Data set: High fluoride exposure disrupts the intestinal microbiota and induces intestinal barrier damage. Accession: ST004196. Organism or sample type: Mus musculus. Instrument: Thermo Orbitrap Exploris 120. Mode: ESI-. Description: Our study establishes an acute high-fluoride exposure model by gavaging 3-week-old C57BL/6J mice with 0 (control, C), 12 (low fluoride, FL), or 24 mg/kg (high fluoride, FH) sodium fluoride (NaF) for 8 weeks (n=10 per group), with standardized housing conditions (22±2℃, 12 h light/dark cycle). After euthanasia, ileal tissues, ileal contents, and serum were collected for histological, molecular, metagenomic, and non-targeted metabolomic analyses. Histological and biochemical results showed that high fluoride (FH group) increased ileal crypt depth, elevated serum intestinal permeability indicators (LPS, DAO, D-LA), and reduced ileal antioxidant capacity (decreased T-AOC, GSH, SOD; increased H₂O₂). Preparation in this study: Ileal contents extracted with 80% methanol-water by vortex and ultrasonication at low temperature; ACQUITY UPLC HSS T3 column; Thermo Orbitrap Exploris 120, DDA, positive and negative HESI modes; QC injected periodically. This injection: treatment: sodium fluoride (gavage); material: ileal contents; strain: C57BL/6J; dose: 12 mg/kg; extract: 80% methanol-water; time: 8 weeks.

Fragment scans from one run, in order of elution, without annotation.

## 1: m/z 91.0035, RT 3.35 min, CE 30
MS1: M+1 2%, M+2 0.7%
44.998 100

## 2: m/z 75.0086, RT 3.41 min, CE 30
72.993 1, 75.009 100

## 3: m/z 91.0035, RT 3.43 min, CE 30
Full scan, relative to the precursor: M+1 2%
44.998 100

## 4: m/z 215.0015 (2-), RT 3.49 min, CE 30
73.030 3, 79.957 100, 80.965 35, 99.009 6, 125.873 3, 135.045 5, 153.092 7, 171.103 3, 197.082 8, 215.002 12, 227.304 4, 255.066 2, 265.065 2, 294.474 2, 335.023 19, 336.025 3, 350.047 8, 350.106 37

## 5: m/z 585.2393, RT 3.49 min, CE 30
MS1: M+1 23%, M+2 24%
65.028 4, 71.014 1, 80.965 1, 89.024 2, 101.024 2, 125.097 4, 128.036 1, 187.075 2, 187.097 47, 192.043 2, 197.046 3, 239.055 3, 253.051 1, 261.134 1, 405.175 3, 415.145 6, 567.226 1, 585.238 100

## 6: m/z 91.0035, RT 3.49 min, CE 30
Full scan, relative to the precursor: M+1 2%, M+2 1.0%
44.998 100

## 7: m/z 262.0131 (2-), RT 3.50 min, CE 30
59.014 24, 75.009 8, 79.957 10, 80.965 10, 85.029 28, 87.009 6, 89.025 6, 99.009 11, 113.024 29, 117.019 7, 173.997 75, 174.499 14, 175.080 11, 227.307 6, 269.045 95, 270.050 15, 349.001 100, 350.002 14

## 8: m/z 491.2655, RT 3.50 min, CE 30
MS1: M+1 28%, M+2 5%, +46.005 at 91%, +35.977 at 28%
433.263 1, 449.255 1, 491.265 100

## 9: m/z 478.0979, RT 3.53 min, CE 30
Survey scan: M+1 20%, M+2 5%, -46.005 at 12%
61.988 100, 80.965 3, 154.062 1

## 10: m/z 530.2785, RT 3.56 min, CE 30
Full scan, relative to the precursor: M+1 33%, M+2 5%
58.917 1, 58.921 4, 80.965 1, 113.024 1, 163.113 1, 230.960 1, 387.165 2, 429.176 1, 530.278 100

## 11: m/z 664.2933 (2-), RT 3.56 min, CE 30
161.045 5, 179.056 5, 221.066 5, 494.241 9, 494.746 4, 551.261 3, 560.264 100, 560.765 50, 561.266 5, 641.290 62, 641.792 35, 642.295 4, 989.492 16, 990.497 7, 1103.525 6, 1104.524 3, 1121.534 42, 1122.537 24

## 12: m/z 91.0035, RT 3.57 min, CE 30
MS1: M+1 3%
44.998 100

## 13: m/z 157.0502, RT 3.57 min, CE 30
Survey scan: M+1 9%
113.061 100, 157.050 24

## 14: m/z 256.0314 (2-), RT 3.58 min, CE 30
59.014 15, 75.009 18, 79.957 13, 80.965 13, 85.029 14, 87.009 8, 99.008 10, 113.024 13, 137.024 16, 168.015 62, 168.517 9, 199.006 14, 219.845 18, 256.035 6, 335.021 13, 337.038 100, 338.040 14, 407.043 6

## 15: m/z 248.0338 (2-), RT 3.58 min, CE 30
59.014 14, 71.014 5, 75.009 11, 79.957 11, 80.965 8, 85.029 15, 87.009 5, 89.025 4, 95.014 5, 99.009 6, 113.024 11, 117.020 6, 121.030 3, 160.018 36, 160.520 8, 241.087 13, 321.043 100, 322.047 14

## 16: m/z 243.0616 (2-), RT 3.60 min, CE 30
79.957 11, 80.965 100, 89.547 2, 130.088 3, 151.076 12, 157.134 3, 163.040 9, 171.102 15, 193.070 2, 202.577 2, 204.026 7, 225.112 5, 247.134 4, 265.144 7, 287.165 2, 305.178 2, 323.186 5, 405.157 7

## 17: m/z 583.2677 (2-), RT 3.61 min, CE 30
131.035 7, 161.046 6, 375.141 2, 413.218 7, 479.238 100, 479.740 43, 480.240 2, 537.331 3, 539.307 2, 560.264 67, 560.767 30, 827.441 16, 828.450 6, 941.474 6, 942.467 2, 959.483 57, 960.485 25, 1121.536 4

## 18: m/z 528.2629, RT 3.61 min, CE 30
80.965 1, 85.029 2, 96.960 2, 113.024 9, 114.027 2, 114.056 1, 175.024 4, 176.028 1, 271.061 3, 271.098 1, 272.064 4, 272.101 2, 351.054 15, 352.057 34, 352.216 2, 353.054 6, 448.134 6, 528.262 100

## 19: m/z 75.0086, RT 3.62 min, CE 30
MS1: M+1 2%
72.993 1, 75.009 100

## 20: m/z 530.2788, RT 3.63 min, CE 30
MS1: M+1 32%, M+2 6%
58.921 4, 530.277 100

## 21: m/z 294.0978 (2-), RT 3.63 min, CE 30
79.957 33, 80.965 72, 85.029 6, 96.960 12, 100.040 8, 101.024 7, 129.019 100, 164.071 77, 204.103 5, 232.099 7, 253.614 33, 276.087 44, 294.098 40, 479.232 8, 492.238 10, 506.225 5, 508.236 82, 509.236 7

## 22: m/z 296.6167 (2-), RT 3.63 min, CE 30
79.957 3, 80.836 1, 80.965 7, 82.961 1, 96.960 9, 129.055 1, 190.132 1, 217.025 1, 218.913 1, 252.131 1, 296.616 100, 472.172 1, 495.258 1, 496.268 3, 497.275 1, 510.253 1, 511.253 3, 512.258 1

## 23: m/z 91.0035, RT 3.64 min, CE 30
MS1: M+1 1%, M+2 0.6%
44.998 100

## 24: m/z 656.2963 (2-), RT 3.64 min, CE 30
159.030 3, 161.045 12, 179.056 4, 221.066 5, 263.077 3, 552.267 29, 552.768 16, 633.293 33, 633.794 20, 973.499 15, 974.501 7, 1087.530 9, 1088.533 5, 1105.540 100, 1106.543 51, 1107.545 4, 1267.594 14, 1268.596 8

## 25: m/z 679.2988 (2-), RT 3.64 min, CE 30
161.045 13, 221.065 4, 317.112 7, 335.124 20, 552.267 41, 552.768 20, 633.293 92, 633.795 54, 634.290 5, 973.500 9, 974.502 6, 1087.530 9, 1105.541 100, 1106.544 52, 1107.536 4, 1267.592 18, 1268.595 14, 1269.590 4

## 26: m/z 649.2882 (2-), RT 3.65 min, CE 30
161.045 3, 494.243 7, 494.746 3, 544.772 6, 560.264 100, 560.766 52, 561.265 3, 625.299 3, 625.797 7, 626.289 12, 626.787 5, 989.494 18, 990.497 8, 1089.545 12, 1090.549 22, 1091.549 9, 1252.616 4, 1253.586 5

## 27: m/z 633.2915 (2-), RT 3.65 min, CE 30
161.045 11, 179.056 5, 221.066 7, 263.076 3, 552.267 24, 552.767 11, 610.291 5, 633.294 15, 763.421 3, 973.499 19, 974.502 10, 1059.535 10, 1060.543 5, 1087.531 10, 1088.527 5, 1105.541 100, 1106.543 55, 1107.547 6

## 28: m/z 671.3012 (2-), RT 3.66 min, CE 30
159.030 3, 161.045 14, 544.269 38, 544.771 20, 625.296 90, 625.797 58, 626.299 6, 925.474 2, 957.504 9, 958.507 4, 1071.536 7, 1072.536 5, 1089.546 100, 1090.548 52, 1091.548 5, 1251.599 18, 1252.602 11, 1268.601 2

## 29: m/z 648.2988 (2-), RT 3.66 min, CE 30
159.029 3, 161.045 11, 544.269 28, 544.771 14, 560.262 5, 625.295 33, 625.797 20, 626.295 2, 925.481 2, 957.504 15, 958.504 6, 1071.535 9, 1072.535 4, 1089.546 100, 1090.548 51, 1091.547 4, 1251.599 15, 1252.600 9

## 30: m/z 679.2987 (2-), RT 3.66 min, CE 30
161.045 19, 552.266 17, 552.767 39, 553.273 15, 633.296 22, 633.795 92, 634.293 40, 634.799 9, 974.492 10, 1088.529 10, 1105.547 42, 1106.542 100, 1107.549 41, 1251.601 15, 1252.607 10, 1268.597 17, 1269.612 10, 1325.601 11

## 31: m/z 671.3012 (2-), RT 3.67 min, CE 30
161.045 17, 544.269 14, 544.771 41, 545.271 17, 625.297 18, 625.797 95, 626.299 48, 626.799 13, 629.326 6, 957.509 6, 958.500 11, 1072.540 11, 1089.548 43, 1090.549 100, 1091.551 41, 1092.551 9, 1252.601 21, 1253.612 11

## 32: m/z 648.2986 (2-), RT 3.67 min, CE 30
161.045 13, 544.269 13, 544.771 30, 545.272 11, 560.263 9, 625.295 12, 625.797 39, 626.298 16, 957.505 12, 958.506 12, 1072.537 8, 1089.547 57, 1090.549 100, 1091.551 38, 1092.553 7, 1251.603 6, 1252.602 17, 1253.598 8

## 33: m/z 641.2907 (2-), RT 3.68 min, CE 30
161.045 12, 221.067 4, 537.260 31, 537.762 17, 552.268 3, 618.288 45, 618.790 26, 641.286 4, 925.481 3, 943.487 15, 944.493 5, 1057.521 7, 1058.519 4, 1075.529 100, 1076.531 53, 1077.526 4, 1237.585 14, 1238.586 10

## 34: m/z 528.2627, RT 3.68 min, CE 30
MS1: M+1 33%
113.024 1, 351.053 2, 352.057 3, 448.133 1, 528.262 100

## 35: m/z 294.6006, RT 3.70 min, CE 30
79.957 6, 80.965 43, 96.960 9, 212.136 2, 237.055 7, 252.042 100, 254.116 4, 267.066 2

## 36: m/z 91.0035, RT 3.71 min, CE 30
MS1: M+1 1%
44.998 100

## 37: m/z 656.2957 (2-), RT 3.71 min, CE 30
161.046 21, 529.265 36, 529.766 15, 552.269 13, 610.292 100, 610.792 57, 633.292 23, 633.797 9, 927.489 9, 1041.518 7, 1059.536 89, 1060.542 49, 1061.531 7, 1105.544 44, 1106.553 21, 1221.596 21, 1222.584 13, 1267.614 8

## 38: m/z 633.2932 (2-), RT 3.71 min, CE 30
159.030 4, 161.045 11, 253.050 13, 529.264 29, 529.766 15, 610.290 38, 610.792 23, 611.291 2, 633.294 5, 927.492 13, 928.497 6, 1041.526 8, 1042.528 4, 1059.535 100, 1060.537 53, 1061.535 5, 1221.589 17, 1222.588 11

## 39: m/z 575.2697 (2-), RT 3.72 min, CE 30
131.035 4, 143.035 2, 159.029 3, 161.045 11, 471.241 24, 471.742 11, 552.267 32, 552.768 18, 553.267 1, 811.446 11, 812.448 5, 925.477 6, 926.481 3, 943.488 100, 944.491 46, 945.491 3, 1105.541 21, 1106.544 11

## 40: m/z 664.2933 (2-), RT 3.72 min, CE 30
162.839 2, 221.065 2, 521.131 2, 535.146 3, 541.961 3, 552.267 100, 552.768 50, 553.270 5, 618.288 8, 618.790 6, 640.801 2, 973.500 24, 974.500 12, 1105.530 2, 1120.556 2, 1237.584 16, 1238.585 13, 1239.577 2

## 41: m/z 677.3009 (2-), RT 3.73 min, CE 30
145.518 4, 179.055 5, 221.066 8, 552.267 17, 552.768 9, 633.293 14, 633.794 9, 973.498 10, 974.500 5, 1105.540 13, 1106.542 6, 1205.593 3, 1249.584 13, 1250.585 7, 1291.591 4, 1309.602 100, 1310.606 63, 1311.610 5

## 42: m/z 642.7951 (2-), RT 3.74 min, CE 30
179.055 2, 221.066 5, 487.249 3, 544.263 3, 552.267 13, 552.769 55, 553.269 100, 553.770 28, 554.272 6, 619.291 5, 973.501 13, 974.503 43, 975.505 48, 976.507 12, 977.512 2, 1238.587 13, 1239.589 29, 1240.587 9

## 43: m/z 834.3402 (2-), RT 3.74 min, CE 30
179.055 2, 221.066 3, 268.037 7, 269.045 63, 270.048 6, 431.097 94, 432.101 14, 552.267 25, 552.768 13, 895.466 3, 973.498 10, 974.498 4, 1219.579 3, 1221.585 4, 1222.594 5, 1237.583 100, 1238.584 54, 1239.577 5

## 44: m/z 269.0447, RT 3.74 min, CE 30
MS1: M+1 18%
80.965 1, 269.045 100

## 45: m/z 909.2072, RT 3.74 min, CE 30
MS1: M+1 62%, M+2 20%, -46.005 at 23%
113.024 2, 268.036 4, 269.045 73, 270.049 2, 311.056 1, 431.097 100, 432.099 5, 477.173 1, 530.280 2

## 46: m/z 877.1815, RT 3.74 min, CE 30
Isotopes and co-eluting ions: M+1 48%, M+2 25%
95.014 4, 99.009 4, 103.003 3, 113.024 41, 115.003 1, 117.019 2, 129.019 2, 157.014 1, 175.024 13, 269.045 100, 270.048 4, 445.077 4

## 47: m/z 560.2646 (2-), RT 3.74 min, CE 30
128.010 2, 131.035 4, 159.029 3, 161.045 11, 456.236 23, 456.737 11, 537.262 31, 537.763 18, 560.258 4, 763.427 2, 781.435 10, 782.436 3, 895.464 5, 913.477 100, 914.481 45, 915.480 3, 1075.530 24, 1076.531 13

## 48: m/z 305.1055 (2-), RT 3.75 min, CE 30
79.957 2, 80.965 59, 96.960 4, 195.139 2, 205.123 3, 223.133 100, 224.137 1, 512.268 2

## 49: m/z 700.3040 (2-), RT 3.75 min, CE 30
269.044 37, 552.267 72, 552.767 36, 624.282 24, 624.790 11, 633.294 83, 633.794 58, 654.301 22, 654.802 18, 973.499 29, 974.497 16, 1087.525 12, 1105.540 34, 1106.546 20, 1249.577 44, 1250.601 24, 1309.606 100, 1310.614 69

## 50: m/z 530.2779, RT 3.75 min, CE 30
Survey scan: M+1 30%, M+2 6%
58.917 1, 58.921 4, 530.277 100

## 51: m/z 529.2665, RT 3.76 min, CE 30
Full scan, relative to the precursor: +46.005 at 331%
58.917 2, 58.921 14, 80.965 1, 85.029 1, 113.024 2, 154.062 2, 175.025 1, 269.046 1, 353.053 2, 483.331 1, 529.266 100

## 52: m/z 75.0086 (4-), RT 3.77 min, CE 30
72.993 1, 75.009 100

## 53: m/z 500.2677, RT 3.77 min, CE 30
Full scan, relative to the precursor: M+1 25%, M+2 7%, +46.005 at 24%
55.586 4, 500.267 100

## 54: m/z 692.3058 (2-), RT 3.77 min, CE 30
143.739 5, 544.268 23, 544.771 13, 616.291 9, 616.792 5, 625.296 44, 625.797 21, 957.508 18, 958.507 10, 1071.532 10, 1072.547 5, 1089.548 22, 1090.555 11, 1233.587 27, 1234.593 20, 1293.608 100, 1294.612 62, 1295.608 5

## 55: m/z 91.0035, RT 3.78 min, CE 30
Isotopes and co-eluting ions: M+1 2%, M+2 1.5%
44.998 100

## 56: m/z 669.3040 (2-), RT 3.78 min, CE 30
143.034 5, 161.045 5, 478.251 5, 544.269 25, 544.771 12, 616.283 5, 625.296 34, 625.797 20, 957.504 36, 958.509 14, 1071.541 11, 1089.545 41, 1090.548 20, 1233.589 41, 1234.587 26, 1293.609 100, 1294.613 66, 1295.614 8

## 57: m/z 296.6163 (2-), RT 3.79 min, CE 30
74.025 3, 79.957 1, 80.965 1, 96.960 4, 235.133 1, 252.133 1, 253.144 1, 296.616 100, 496.273 3, 497.280 1

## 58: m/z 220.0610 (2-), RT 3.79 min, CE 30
79.957 1, 80.965 3, 144.045 7, 160.040 5, 162.056 16, 188.035 100, 189.038 1, 220.061 19, 360.147 1

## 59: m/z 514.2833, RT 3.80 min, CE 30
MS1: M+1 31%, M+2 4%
514.079 1, 514.281 100, 514.443 1, 514.482 1

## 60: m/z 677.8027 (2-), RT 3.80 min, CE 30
552.267 43, 552.768 78, 553.270 27, 633.293 36, 633.795 85, 634.296 39, 973.499 42, 974.502 55, 1088.536 19, 1105.541 71, 1106.543 100, 1107.546 38, 1249.586 26, 1250.585 48, 1251.584 21, 1309.604 20, 1310.607 43, 1311.609 19

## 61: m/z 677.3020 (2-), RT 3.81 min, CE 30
143.035 6, 161.045 14, 221.066 9, 552.267 78, 552.768 36, 624.287 8, 633.293 77, 633.794 46, 973.499 52, 974.503 24, 1087.530 18, 1088.534 10, 1105.541 100, 1106.543 51, 1249.584 45, 1250.583 25, 1309.604 40, 1310.606 25

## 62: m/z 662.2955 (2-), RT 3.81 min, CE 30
161.045 6, 221.066 7, 319.129 7, 537.263 18, 537.765 11, 570.195 6, 618.288 20, 618.789 11, 943.489 13, 944.498 7, 1057.532 5, 1075.530 21, 1076.533 9, 1219.573 27, 1220.569 13, 1279.594 100, 1280.597 65, 1281.598 7

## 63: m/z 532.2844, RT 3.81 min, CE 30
59.032 1, 532.279 100

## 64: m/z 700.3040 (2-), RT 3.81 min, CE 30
552.270 23, 552.768 69, 553.270 19, 624.786 17, 633.297 24, 633.794 100, 634.296 41, 634.798 12, 654.799 15, 973.483 16, 974.500 30, 1105.541 22, 1106.542 57, 1107.542 22, 1249.587 13, 1250.590 34, 1310.600 33, 1311.612 13

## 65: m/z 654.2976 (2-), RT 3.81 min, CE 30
161.045 14, 221.066 11, 529.264 12, 552.267 50, 552.768 23, 610.291 10, 633.293 40, 633.794 22, 973.499 62, 974.500 26, 1059.533 12, 1087.534 15, 1105.542 100, 1106.543 52, 1249.583 39, 1250.585 26, 1263.599 39, 1264.602 27

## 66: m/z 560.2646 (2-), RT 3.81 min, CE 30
119.507 2, 131.035 16, 471.241 100, 471.742 45, 472.242 2, 537.260 3, 537.763 1, 560.267 1, 811.447 41, 812.450 17, 813.454 1, 943.489 2, 944.491 1, 1075.530 35, 1076.533 21, 1077.523 2

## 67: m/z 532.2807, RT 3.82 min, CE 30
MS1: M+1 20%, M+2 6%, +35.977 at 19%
59.032 1, 284.032 1, 285.041 1, 532.279 100

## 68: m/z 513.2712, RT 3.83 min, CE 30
56.920 1, 57.027 1, 57.031 4, 113.024 1, 257.081 1, 337.038 2, 433.114 1, 513.270 100

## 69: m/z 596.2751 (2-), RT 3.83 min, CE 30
127.510 5, 127.621 3, 161.045 3, 471.241 8, 471.743 4, 552.266 13, 552.767 6, 811.447 11, 812.449 4, 925.480 5, 943.487 14, 944.489 5, 1087.531 18, 1088.534 10, 1105.540 3, 1147.551 100, 1148.554 56, 1149.559 4

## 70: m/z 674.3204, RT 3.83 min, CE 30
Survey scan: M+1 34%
74.926 4, 674.319 100

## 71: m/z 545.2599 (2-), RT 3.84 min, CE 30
116.172 2, 131.035 15, 154.063 3, 401.180 4, 443.192 2, 456.167 2, 456.235 100, 456.737 48, 457.240 2, 522.258 4, 545.266 41, 763.437 2, 781.436 45, 781.623 2, 782.440 18, 913.489 2, 1045.519 45, 1046.523 23

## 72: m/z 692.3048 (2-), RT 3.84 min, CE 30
333.007 11, 544.269 58, 544.771 35, 616.292 13, 616.791 10, 625.295 100, 625.797 54, 646.302 22, 646.804 13, 957.503 32, 958.506 13, 1071.538 14, 1089.547 57, 1090.550 32, 1233.588 37, 1234.588 22, 1293.608 41, 1294.617 28

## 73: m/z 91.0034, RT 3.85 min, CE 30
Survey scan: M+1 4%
44.998 100

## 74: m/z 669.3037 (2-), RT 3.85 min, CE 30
161.045 12, 478.251 6, 544.269 71, 544.771 34, 616.286 8, 625.296 74, 625.796 43, 957.503 51, 958.505 19, 1071.531 16, 1072.526 9, 1089.545 100, 1090.546 49, 1091.554 6, 1233.588 48, 1234.587 25, 1293.609 52, 1294.614 36
